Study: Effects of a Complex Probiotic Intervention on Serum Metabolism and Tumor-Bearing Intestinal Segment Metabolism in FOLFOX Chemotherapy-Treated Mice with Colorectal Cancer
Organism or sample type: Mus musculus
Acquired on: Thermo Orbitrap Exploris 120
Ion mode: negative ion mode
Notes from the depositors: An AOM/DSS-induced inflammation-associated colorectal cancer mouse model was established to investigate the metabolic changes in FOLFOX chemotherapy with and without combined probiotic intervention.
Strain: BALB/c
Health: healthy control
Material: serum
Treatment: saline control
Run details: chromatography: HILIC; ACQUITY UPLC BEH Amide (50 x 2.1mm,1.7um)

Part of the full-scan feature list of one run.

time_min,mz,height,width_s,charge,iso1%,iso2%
2.03,217.052,2.9e5,5,-,-,-
2.03,518.316,2.8e5,3,-,-,-
2.03,71.013,2.6e5,3,-,-,-
2.03,615.276,2.6e5,3,-,-,-
2.03,231.991,2.4e5,3,-,-,-
2.03,786.525,2.3e5,4,-,-,-
2.03,538.350,2.2e5,4,-,-,-
2.03,187.001,2.2e5,9,-,-,-
2.04,474.261,1.2e6,3,1,32,-
2.04,537.254,8.6e5,3,-,-,-
2.04,249.078,6.2e5,3,-,-,-
2.04,564.289,5.8e5,3,-,-,-
2.04,510.235,5.5e5,3,-,-,-
2.04,277.023,4.9e5,8,-,-,-
2.04,905.563,4.4e5,5,-,-,-
2.04,464.313,3.8e5,3,-,-,-
2.04,267.071,3.4e5,5,-,-,-
2.04,146.982,3.1e5,7,-,-,-
2.04,515.271,2.6e5,3,-,-,-
2.04,162.956,2.0e5,7,-,-,-
2.04,247.062,1.5e5,5,-,-,-
2.04,274.060,9.3e4,7,-,-,-
2.05,217.011,2.0e6,6,1,11,10
2.05,307.033,1.7e6,5,1,11,-
2.05,115.020,8.5e5,7,-,-,-
2.05,610.370,6.8e5,5,1,37,-
2.05,450.261,6.2e5,3,-,-,-
2.05,553.229,6.1e5,3,-,-,-
2.05,632.354,4.0e5,4,-,-,-
2.05,174.001,2.8e5,7,-,-,-
2.05,927.537,2.5e5,3,-,-,-
2.05,970.524,2.1e5,3,-,-,-
2.05,656.356,1.9e5,5,-,-,-
2.05,943.510,1.6e5,4,-,-,-
2.05,279.997,1.2e5,6,-,-,-
2.05,313.118,1.2e5,5,-,-,-
2.07,87.008,1.9e6,5,-,-,-
2.07,293.032,1.9e6,4,1,15,-
2.07,179.055,8.2e5,4,-,-,-
2.07,71.013,7.5e5,3,-,-,-
2.07,901.541,6.6e5,9,1,53,-
2.07,291.056,6.3e5,5,1,21,-
2.07,270.974,4.6e5,7,-,-,-
2.07,199.804,3.5e5,6,-,-,-
2.07,925.516,3.4e5,4,-,-,-
2.07,923.503,3.0e5,3,-,-,-
2.07,305.142,3.0e5,4,-,-,-
2.07,288.985,2.5e5,6,-,-,-
2.07,189.055,2.2e5,5,-,-,-
2.07,252.979,2.0e5,4,-,-,-
2.07,791.589,1.9e5,5,-,-,-
2.07,986.502,1.5e5,3,-,-,-
2.07,683.099,1.5e5,3,-,-,-
2.07,925.746,1.1e5,5,-,-,-
2.08,542.345,2.6e5,3,-,-,-
2.08,672.348,2.0e5,3,-,-,-
2.08,846.583,1.7e5,5,1,81,-
2.08,397.072,1.4e5,4,-,-,-
2.08,448.179,1.4e5,2,-,-,-
2.08,189.975,1.3e5,6,-,-,-
2.08,201.801,1.0e5,6,-,-,-
2.08,254.975,6.4e4,5,-,-,-
2.09,438.297,1.5e6,3,-,-,-
2.09,144.066,1.3e6,3,-,-,-
2.09,190.051,7.2e5,6,-,-,-
2.09,197.807,6.2e5,7,-,-,-
2.09,195.810,5.8e5,6,-,-,-
2.09,119.946,3.6e5,10,-,-,-
2.09,297.206,2.5e5,7,-,-,-
2.09,92.927,1.4e5,5,-,-,-
2.09,257.238,1.1e5,8,-,-,-
2.09,269.978,1.1e5,6,-,-,-
2.09,257.818,9.9e4,3,-,-,-
2.09,177.956,8.8e4,5,-,-,-
2.10,330.202,6.4e5,3,1,14,-
2.10,377.195,5.0e5,3,-,-,-
2.10,648.350,3.9e5,3,-,-,-
2.10,295.190,3.1e5,4,-,-,-
2.10,114.024,2.1e5,7,-,-,-
2.10,162.939,1.5e5,30,-,-,-
2.10,323.185,1.3e5,3,-,-,-
2.10,269.211,1.2e5,18,-,-,-
2.10,172.018,1.1e5,2,-,-,-
2.10,328.235,8.0e4,13,-,-,-
2.10,878.544,7.4e4,3,-,-,-
2.11,618.339,4.3e5,3,1,31,-
2.11,417.118,4.2e5,3,-,-,-
2.11,497.310,2.4e5,3,-,-,-
2.11,496.303,1.1e5,2,-,-,-
2.11,233.154,1.1e5,23,-,-,-
2.11,122.024,7.5e4,9,-,-,-
2.11,127.897,6.5e4,7,-,-,-
2.11,118.992,5.8e4,18,-,-,-
2.11,223.028,5.6e4,8,-,-,-
2.11,225.795,5.4e4,6,-,-,-
2.11,254.062,5.2e4,17,-,-,-
2.12,295.129,1.0e6,3,-,-,-
2.12,407.279,5.8e5,4,1,23,-
2.12,273.170,3.2e5,5,-,-,-
2.12,467.300,3.2e5,4,1,35,-
2.12,285.206,2.5e5,5,-,-,-
2.12,540.271,2.2e5,3,-,-,-
2.12,530.277,1.2e5,3,-,-,-
2.12,102.056,8.0e4,7,-,-,-
2.12,99.008,8.0e4,11,-,-,-
2.12,205.159,6.5e4,10,-,-,-
2.12,243.967,5.0e4,11,-,-,-
2.12,138.019,4.9e4,8,-,-,-
2.12,319.227,4.4e4,6,-,-,-
2.13,141.016,1.4e6,3,1,6,-
2.13,247.012,4.3e5,9,-,-,-
2.13,574.326,2.2e5,3,-,-,-
2.13,142.050,2.0e5,3,-,-,-
2.13,136.891,1.6e5,12,-,-,-
2.13,144.045,9.9e4,10,-,-,-
2.13,603.348,7.1e4,3,-,-,-
2.13,227.128,6.8e4,3,-,-,-
2.13,172.030,6.7e4,3,-,-,-
2.13,762.582,6.4e4,5,-,-,-
2.13,253.020,5.4e4,11,-,-,-
2.13,584.382,4.8e4,4,-,-,-
2.13,179.038,4.4e4,6,-,-,-
2.13,227.043,4.1e4,7,-,-,-
2.13,87.045,3.5e4,6,-,-,-
2.14,249.078,1.0e6,4,-,-,-
2.14,628.381,7.7e5,3,1,36,-
2.14,601.346,3.2e5,3,-,-,-
2.14,248.081,2.6e5,4,-,-,-
2.14,817.576,1.0e5,8,-,-,-
2.14,97.040,8.4e4,6,-,-,-
2.14,88.004,5.5e4,6,-,-,-
2.14,635.282,5.2e4,8,-,-,-
2.14,255.046,5.2e4,24,-,-,-
2.14,211.081,5.0e4,3,-,-,-
2.14,300.065,4.2e4,6,-,-,-
2.14,153.992,3.8e4,11,-,-,-
2.14,325.183,3.8e4,11,-,-,-
2.16,151.061,6.4e5,4,1,8,-
2.16,156.990,4.4e5,8,-,-,-
2.16,222.076,4.2e5,3,-,-,-
2.16,216.980,3.5e5,3,-,-,-
2.16,516.271,3.2e5,3,-,-,-
2.16,619.456,2.1e5,7,1,51,-
2.16,281.175,1.7e5,6,-,-,-
2.16,131.071,1.6e5,3,-,-,-
2.16,305.123,9.7e4,4,-,-,-
2.16,241.092,9.0e4,3,-,-,-
2.16,190.858,7.4e4,14,-,-,-
2.16,189.034,6.5e4,3,-,-,-
2.16,231.035,5.5e4,5,-,-,-
2.16,167.836,4.6e4,10,-,-,-
2.16,182.988,4.4e4,41,-,-,-
2.16,171.014,4.4e4,6,-,-,-
2.16,569.363,4.1e4,4,-,-,-
2.17,155.009,8.9e5,3,-,-,-
2.17,111.020,5.5e5,3,-,-,-
2.17,239.987,4.7e5,3,-,-,-
2.17,296.072,4.2e5,4,-,-,-
2.17,594.340,1.7e5,6,-,-,-
2.17,269.054,1.5e5,4,-,-,-
2.17,225.926,1.3e5,14,-,-,-
2.17,311.185,1.1e5,4,-,-,-
2.17,171.102,8.7e4,15,-,-,-
2.17,186.088,8.6e4,7,-,-,-
2.17,165.837,7.8e4,12,-,-,-
2.17,163.840,7.4e4,14,-,-,-
2.17,233.077,5.6e4,3,-,-,-
2.17,85.029,5.3e4,8,-,-,-
2.17,263.201,5.0e4,3,-,-,-
2.17,390.293,4.6e4,10,-,-,-
2.17,135.031,4.1e4,14,-,-,-
2.17,245.894,3.3e4,13,-,-,-
2.17,161.035,2.9e4,6,-,-,-
2.17,130.992,2.8e4,6,-,-,-
2.17,156.066,2.7e4,6,-,-,-
2.18,283.190,1.2e6,4,1,16,-
2.18,214.076,8.2e5,2,-,-,-
2.18,215.053,7.5e5,3,1,13,-
2.18,185.042,5.3e5,3,-,-,-
2.18,614.366,3.6e5,2,-,-,-
2.18,231.027,3.3e5,3,-,-,-
2.18,445.076,3.2e5,3,-,-,-
2.18,600.350,3.1e5,4,-,-,-
2.18,147.066,2.6e5,3,-,-,-
2.18,261.028,2.1e5,5,-,-,-
2.18,241.118,1.5e5,3,-,-,-
2.18,844.604,1.3e5,8,-,-,-
2.18,291.039,1.2e5,4,-,-,-
2.18,508.072,9.9e4,4,-,-,-
2.18,211.946,9.1e4,14,-,-,-
2.18,160.061,8.8e4,4,-,-,-
2.18,204.067,6.9e4,4,-,-,-
2.18,626.402,6.7e4,3,-,-,-
2.18,169.834,5.0e4,13,-,-,-
2.18,79.957,4.5e4,9,-,-,-
2.18,199.133,4.3e4,8,-,-,-
2.18,301.216,4.0e4,11,-,-,-
2.18,684.101,3.6e4,37,-,-,-
2.18,171.831,3.6e4,10,-,-,-
2.18,135.045,3.3e4,18,-,-,-
